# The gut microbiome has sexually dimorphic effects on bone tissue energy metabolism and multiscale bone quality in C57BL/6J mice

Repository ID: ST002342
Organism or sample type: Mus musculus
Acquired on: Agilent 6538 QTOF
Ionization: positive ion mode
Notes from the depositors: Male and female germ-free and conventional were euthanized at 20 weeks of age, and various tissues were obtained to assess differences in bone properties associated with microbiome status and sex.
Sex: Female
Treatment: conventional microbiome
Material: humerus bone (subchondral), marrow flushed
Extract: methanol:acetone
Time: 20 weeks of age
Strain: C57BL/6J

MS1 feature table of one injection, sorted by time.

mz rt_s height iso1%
274.196 308 7.9e3 -
139.117 308 7.5e3 -
120.063 309 9.0e3 -
808.503 309 8.4e3 -
123.135 309 5.8e3 -
856.502 309 5.4e3 -
261.128 311 6.4e3 -
332.034 311 5.9e3 -
348.007 311 5.6e3 -
896.471 311 5.3e3 -
310.052 312 6.8e3 -
881.500 312 4.9e3 86
850.488 313 5.9e3 -
862.546 313 4.9e3 -
530.279 315 8.2e3 -
165.985 315 6.0e3 -
784.506 315 5.6e3 -
554.282 315 5.2e3 -
124.241 315 4.7e3 -
832.501 316 5.3e3 -
215.961 316 5.1e3 -
226.152 316 4.2e3 -
409.276 316 4.1e3 -
166.128 318 8.5e3 -
199.985 318 8.2e3 -
381.243 318 7.7e3 -
112.895 318 7.1e3 -
737.529 318 6.0e3 -
365.273 319 7.3e3 -
343.287 319 6.4e3 -
296.044 319 5.8e3 -
178.006 319 4.8e3 -
893.463 322 8.2e3 55
762.521 323 6.9e3 52
622.362 323 3.9e3 -
112.050 326 4.7e3 -
577.512 327 3.7e3 -
538.309 328 4.4e3 -
169.055 331 7.3e3 -
147.075 331 5.6e3 -
